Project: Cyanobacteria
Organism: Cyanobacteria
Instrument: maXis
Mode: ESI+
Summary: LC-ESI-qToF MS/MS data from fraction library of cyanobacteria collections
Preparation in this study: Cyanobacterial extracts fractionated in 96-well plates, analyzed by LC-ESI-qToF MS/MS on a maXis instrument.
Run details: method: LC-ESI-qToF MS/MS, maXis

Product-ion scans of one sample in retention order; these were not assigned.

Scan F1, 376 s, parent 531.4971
529.369	100

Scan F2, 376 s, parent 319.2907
91.056	100
91.071	57
107.086	59
121.066	82
135.083	49
145.104	53
146.102	48
149.134	100
151.143	64
154.127	58
161.095	57
161.147	52
162.095	58
178.092	48
185.808	57
187.150	48
193.117	55
203.103	64
209.125	52
209.148	54
213.128	48
217.236	67
219.178	96
239.171	50
247.164	50
251.168	84
257.144	90
275.201	50
283.202	87
285.219	49
299.180	51
301.216	79
303.235	66
317.105	61
317.205	88
317.694	55

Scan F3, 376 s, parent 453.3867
133.085	51
161.068	39
166.096	42
188.099	39
199.126	42
219.125	35
229.019	34
230.171	47
232.125	36
245.079	38
253.181	36
254.143	38
279.199	43
279.236	34
301.715	39
315.260	36
329.181	35
348.154	41
351.192	68
351.701	64
352.213	50
353.192	39
389.220	37
429.086	35
439.233	35
442.306	100
442.805	37
443.310	36
450.292	39
450.783	42
451.825	39

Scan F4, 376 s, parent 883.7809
113.134	84
135.073	73
136.955	70
158.115	73
165.129	79
200.103	71
221.082	89
265.157	89
271.038	79
317.202	100
325.107	68
333.320	70
341.187	77
381.192	82
406.853	86
425.190	70
429.251	75
431.228	79
436.375	71
462.204	77
473.203	89
477.185	70
479.275	75
489.314	95
491.327	75
545.259	70
549.253	75
553.430	73
694.413	71
714.283	79
717.307	89
762.841	70
815.521	86
816.237	71
837.297	70
849.617	70

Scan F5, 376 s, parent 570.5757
109.101	23
146.088	23
147.078	28
149.022	37
177.111	40
221.142	23
223.143	25
247.204	29
251.875	20
276.198	20
279.158	26
282.086	22
291.190	22
292.238	36
293.206	26
294.212	41
301.140	80
302.155	26
308.751	28
317.245	22
353.220	25
356.847	22
371.221	39
377.317	21
388.671	22
405.281	31
417.330	21
420.339	21
443.163	21
447.282	21
450.237	29
455.109	22
553.432	81
554.435	72
568.273	22
568.446	100

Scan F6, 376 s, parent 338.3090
95.083	26
96.047	28
107.045	26
112.102	29
121.105	32
147.124	31
149.096	100
150.095	39
153.091	27
165.091	30
167.104	31
178.990	32
179.145	29
194.125	99
195.134	30
199.026	26
211.170	25
212.044	27
222.158	25
223.127	43
235.132	32
239.097	26
241.114	27
249.144	90
256.118	31
259.174	37
260.149	37
263.166	29
276.109	31
278.239	36
291.191	41
295.227	52
296.253	60
301.214	26
316.246	26
330.142	38

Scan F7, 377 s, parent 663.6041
257.107	5
275.121	5
353.194	6
353.222	5
659.504	4
660.833	5
661.448	100

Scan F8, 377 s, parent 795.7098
133.087	38
159.112	33
161.131	33
236.125	36
257.115	31
259.181	33
277.075	30
305.142	34
315.100	30
324.185	35
327.195	31
333.204	34
345.031	35
353.266	40
359.173	33
363.990	36
376.242	34
378.964	31
408.170	32
439.280	35
483.297	33
487.348	36
493.150	36
509.136	33
512.288	43
515.269	53
538.256	39
548.819	36
584.480	31
638.843	35
708.477	32
737.116	35
774.554	41
791.596	50
791.774	38
793.531	100

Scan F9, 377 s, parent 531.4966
529.200	5
529.306	7
529.369	100
529.827	7

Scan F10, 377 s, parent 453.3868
124.994	32
133.087	29
141.162	29
161.131	26
173.078	73
177.114	29
210.111	27
237.129	29
253.216	30
254.139	33
279.209	26
282.192	27
283.173	51
289.106	32
298.170	50
303.244	30
307.678	36
309.016	28
333.189	33
337.288	32
351.195	65
351.700	100
360.203	28
408.186	29
413.283	28
430.719	29
432.265	39
438.272	26
438.755	29
442.299	76
442.798	40
450.277	36
450.908	26
451.132	28
451.299	38
451.432	28

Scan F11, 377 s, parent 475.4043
99.084	6
132.104	5
133.083	4
165.021	5
205.130	4
210.113	4
227.066	5
232.132	8
251.149	5
253.174	5
254.144	5
255.138	5
276.150	5
289.129	4
298.169	4
302.143	4
319.662	4
335.182	7
345.257	5
351.705	4
353.232	5
371.204	5
373.216	12
394.711	5
461.362	4
464.314	16
465.323	6
472.280	6
472.840	4
473.244	6
473.344	100
473.832	4

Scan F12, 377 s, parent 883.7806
139.063	66
167.101	52
185.130	78
198.118	68
221.112	58
333.331	100
341.205	81
361.239	58
363.235	61
365.061	57
395.123	51
404.140	57
410.263	56
425.187	49
453.218	56
464.221	73
471.166	62
477.158	52
483.976	51
501.322	57
512.171	64
517.217	51
523.266	60
549.159	57
566.286	62
569.259	53
601.354	52
619.316	53
624.362	56
676.088	78
719.685	55
751.525	82
798.310	61
809.452	57
880.671	51
881.466	55

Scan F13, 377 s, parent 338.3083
68.930	10
118.078	10
137.139	10
149.094	63
150.096	15
151.099	17
177.124	16
194.127	33
195.135	20
210.133	10
217.159	13
218.207	11
223.130	11
227.099	13
235.131	100
236.154	10
248.153	10
249.154	12
251.017	12
251.121	12
251.206	11
256.070	11
263.162	10
263.201	10
266.273	10
271.116	10
278.219	10
291.203	12
292.233	11
295.230	10
296.254	22
301.224	12
319.076	11
319.228	39
319.280	10
320.255	11

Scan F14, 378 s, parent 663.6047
257.112	4
660.512	10
661.447	100

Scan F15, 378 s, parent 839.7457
126.092	48
142.937	46
155.985	44
167.069	54
179.099	40
189.087	48
239.090	39
242.208	39
246.116	46
331.179	50
355.134	43
359.157	51
362.275	39
392.117	40
405.255	42
407.188	46
410.689	58
413.237	42
429.150	45
500.101	43
529.341	42
535.898	40
542.551	41
547.117	47
562.918	45
588.217	44
627.202	42
681.347	55
723.392	47
737.216	42
773.464	41
790.333	59
830.863	43
835.620	100
836.629	68
837.546	74

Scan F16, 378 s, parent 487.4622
155.077	4
180.152	4
186.094	5
243.153	4
391.344	5
404.663	4
453.301	7
485.251	5
485.282	7
485.344	100

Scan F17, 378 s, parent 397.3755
97.070	17
115.079	12
117.085	12
123.079	12
127.922	13
133.102	12
137.129	12
157.095	12
175.098	13
179.141	12
221.089	12
249.144	17
250.144	14
261.819	16
271.154	12
273.064	12
299.168	11
307.858	12
315.189	11
319.220	42
331.175	11
337.238	14
341.182	12
351.081	11
357.244	12
361.231	100
361.295	14
362.241	18
363.249	17
364.273	11
373.224	22
375.215	13
379.265	12
387.074	17
395.210	28
395.335	12

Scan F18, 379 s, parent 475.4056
131.088	5
133.082	5
177.109	12
189.092	4
195.101	4
198.111	5
198.958	4
249.144	5
250.987	4
254.145	10
257.113	6
265.162	4
275.113	5
301.146	4
301.218	5
315.205	4
319.679	4
323.236	5
335.192	4
342.216	5
351.192	4
373.216	4
374.209	5
376.002	4
413.265	7
464.303	4
464.811	8
465.335	4
466.705	4
472.301	4
472.818	5
473.343	100
473.824	5

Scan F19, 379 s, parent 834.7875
113.130	77
128.062	74
139.020	82
145.103	77
171.085	72
177.116	72
178.115	93
193.030	72
233.080	86
277.143	93
289.176	81
291.016	72
296.116	75
301.136	75
319.217	77
329.133	95
342.300	79
345.100	77
363.212	77
376.106	88
381.209	74
385.112	81
397.288	79
401.188	77
403.203	81
424.898	84
472.206	88
499.340	75
501.463	74
520.279	82
527.187	82
574.195	81
574.801	75
752.349	86
819.597	74
831.486	100

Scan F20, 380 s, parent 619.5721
301.139	5
302.146	6
337.229	5
343.222	5
617.423	100

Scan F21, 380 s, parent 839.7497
113.140	54
133.086	59
140.115	68
147.084	49
169.017	59
239.096	60
282.020	68
293.083	58
301.088	54
301.137	56
316.991	60
319.234	49
333.137	67
353.201	62
365.245	64
433.157	48
438.294	62
450.179	62
493.227	56
504.398	61
505.306	51
523.232	49
525.086	52
540.129	52
543.190	48
545.178	52
584.145	54
628.352	56
688.783	51
707.499	52
753.216	51
818.291	68
835.611	100
835.628	80
836.613	96
837.539	67

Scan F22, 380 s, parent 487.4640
147.121	4
166.088	12
187.111	4
189.047	4
215.131	4
232.131	5
251.097	5
260.048	4
279.214	6
299.154	4
301.219	5
412.185	4
431.279	4
461.274	4
462.283	4
470.399	4
485.345	100
485.498	5

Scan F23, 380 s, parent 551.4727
113.129	19
125.138	18
127.039	18
133.085	100
144.079	23
171.087	21
187.059	18
209.043	19
216.101	18
221.137	23
234.123	18
239.087	39
243.122	23
249.191	19
271.257	29
275.199	19
287.156	21
315.294	35
320.747	20
331.175	24
353.212	24
370.206	19
371.230	70
393.185	20
395.734	20
406.244	25
430.135	19
450.280	25
465.252	31
466.244	23
472.166	20
519.328	23
531.388	20
542.110	21
548.379	38
549.393	37

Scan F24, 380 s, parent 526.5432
80.050	13
112.992	16
114.143	13
121.102	12
133.083	46
134.089	19
145.100	12
157.097	12
165.092	12
171.110	13
177.110	26
181.122	15
217.076	13
226.996	15
227.236	14
241.220	14
265.155	12
273.232	12
283.164	14
302.138	13
315.288	15
321.214	14
327.200	58
341.112	12
351.110	12
365.116	14
373.725	12
377.693	14
394.192	13
403.233	21
404.242	12
451.151	12
507.389	30
509.403	94
510.407	100
524.419	28

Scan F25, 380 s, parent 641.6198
113.129	9
131.069	9
133.087	18
177.111	49
207.051	16
221.140	9
297.178	11
301.144	14
309.187	13
315.291	9
316.285	9
319.217	11
321.239	10
323.221	10
341.209	18
343.218	23
344.224	9
344.277	9
358.184	9
361.233	14
362.276	9
363.217	13
363.249	39
364.219	9
365.266	12
381.131	9
441.278	23
447.376	10
459.285	19
475.306	9
475.822	9
512.276	9
525.392	11
638.322	9
639.218	11
639.405	100

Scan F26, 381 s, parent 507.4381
103.056	23
127.042	23
134.086	32
141.052	23
177.113	71
194.027	23
200.101	25
202.105	23
211.140	23
221.142	32
227.104	24
239.118	22
243.122	30
251.072	23
257.187	23
259.115	40
271.259	49
275.116	22
291.192	23
298.153	24
298.741	24
311.738	23
315.283	52
317.271	22
320.187	26
327.200	100
328.207	37
345.238	27
372.203	24
382.710	25
421.220	49
450.264	25
460.304	22
475.815	27
504.360	29
505.803	25

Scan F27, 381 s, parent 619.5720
307.223	4
319.225	5
320.229	5
617.422	100

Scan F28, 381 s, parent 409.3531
128.073	37
137.136	34
155.099	54
166.088	36
185.145	34
204.981	43
221.111	33
275.120	31
304.130	30
307.170	36
309.119	31
315.191	32
318.201	33
328.221	31
334.318	34
341.206	37
343.239	34
351.185	32
362.195	35
362.255	43
366.974	34
368.016	32
371.156	52
373.790	31
393.343	48
398.776	52
406.249	34
406.758	100
407.103	30
407.179	66
407.263	80
407.298	49

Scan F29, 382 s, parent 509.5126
113.136	4
133.087	10
134.107	4
139.152	4
149.097	4
166.087	4
175.098	5
177.114	8
181.197	7
242.040	4
287.183	4
297.089	5
315.287	6
327.201	18
354.144	4
381.209	5
421.217	6
466.275	4
475.812	6
497.381	4
506.300	5
507.329	100
507.809	5

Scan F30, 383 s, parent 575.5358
555.435	6
573.327	5
573.398	100

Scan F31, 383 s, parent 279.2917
94.993	15
95.087	21
109.101	48
110.103	17
119.088	16
123.115	22
127.077	18
133.112	16
135.115	23
137.130	15
141.147	21
142.089	15
147.117	30
149.023	100
149.096	19
154.963	15
155.108	21
161.129	19
161.164	17
163.109	15
163.156	15
165.129	22
165.164	26
166.171	19
167.145	45
177.126	39
179.142	18
181.157	21
195.136	24
223.170	27
235.165	21
243.212	27
245.227	24
251.229	42
258.111	19
261.223	23

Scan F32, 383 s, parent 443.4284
91.051	4
142.080	4
144.079	4
174.072	4
186.084	4
205.084	8
218.077	4
220.280	4
243.147	4
265.159	5
315.181	15
371.241	7
377.207	6
409.271	8
417.260	4
441.268	6
441.319	100

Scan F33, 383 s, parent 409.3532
128.069	100
137.134	56
140.111	45
141.166	55
144.079	50
146.099	53
148.059	44
148.124	46
163.059	45
191.048	51
199.126	49
210.031	52
236.158	49
279.241	49
299.192	46
305.148	58
309.181	50
319.235	47
329.393	46
341.205	66
351.342	46
369.176	45
371.206	67
375.200	48
375.320	48
386.176	49
389.101	46
391.276	47
393.344	45
406.259	72
406.723	59
406.760	44
407.189	46
407.248	52
407.307	45
407.759	74

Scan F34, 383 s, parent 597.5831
96.092	8
115.077	8
123.041	8
133.085	38
167.072	8
176.102	8
177.111	24
183.209	9
219.126	9
222.151	16
227.242	11
233.150	8
258.277	9
263.144	8
263.174	10
266.165	14
267.181	9
267.282	8
297.230	9
299.265	10
301.136	9
303.192	22
315.188	8
315.289	18
319.226	26
353.212	11
365.174	9
371.229	13
403.335	8
415.256	51
416.260	19
417.186	8
417.259	10
431.792	10
552.174	10
595.381	100

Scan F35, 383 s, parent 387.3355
110.103	5
133.087	8
149.026	5
155.101	5
161.048	5
177.113	4
177.961	5
222.133	4
229.178	4
249.115	4
275.198	5
296.186	5
299.099	4
326.144	4
331.259	4
336.122	5
365.094	5
368.207	5
371.187	5
384.753	6
385.234	11
385.291	100
385.389	4

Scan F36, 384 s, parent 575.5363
573.398	100
573.481	4

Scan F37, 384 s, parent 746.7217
99.115	15
127.149	16
133.086	53
147.085	18
177.108	17
179.117	25
192.136	16
196.136	16
239.149	30
258.284	15
260.126	15
265.159	18
309.188	15
311.107	15
317.179	17
327.209	16
335.188	15
343.234	15
353.264	23
388.262	15
411.221	16
425.321	15
447.197	19
450.197	20
538.254	16
577.390	15
594.361	15
615.156	15
643.113	15
681.223	15
704.075	16
712.399	15
714.759	19
729.536	100
730.542	49
744.557	18

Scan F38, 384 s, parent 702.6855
112.120	19
113.130	22
119.085	20
131.069	24
133.087	20
177.110	52
182.212	19
184.102	20
213.119	19
221.143	36
265.169	20
315.188	23
319.223	24
325.273	35
342.208	24
347.162	19
355.284	24
362.265	27
363.216	45
367.239	20
377.342	19
384.093	20
395.264	20
404.250	20
407.224	20
421.031	21
433.306	20
503.307	45
528.320	23
543.354	21
567.725	21
619.264	23
645.330	19
685.508	100
686.509	22
700.426	43

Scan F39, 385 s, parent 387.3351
124.081	9
131.085	7
133.061	8
133.086	14
146.090	8
155.094	8
157.085	8
161.090	7
166.088	8
177.110	19
201.040	7
244.156	7
248.234	7
252.990	7
263.109	8
266.087	8
275.203	19
277.100	7
289.088	8
296.185	15
307.216	10
317.144	7
318.709	7
319.242	8
333.214	7
342.197	7
344.199	7
344.265	7
347.195	7
357.173	8
360.180	8
366.209	9
384.238	9
384.736	12
385.239	11
385.293	100

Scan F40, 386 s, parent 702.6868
119.083	12
133.084	27
151.095	12
175.092	12
177.113	35
194.054	12
221.142	14
227.234	19
249.157	12
249.181	13
265.169	18
291.121	13
309.193	12
325.270	18
346.087	13
361.235	12
363.216	16
363.259	20
377.171	12
385.240	12
387.277	13
391.228	15
403.346	12
405.230	18
407.272	20
413.200	14
427.189	12
431.295	12
449.242	14
498.890	21
534.350	12
553.418	15
624.925	12
685.509	100
686.521	65
700.528	14
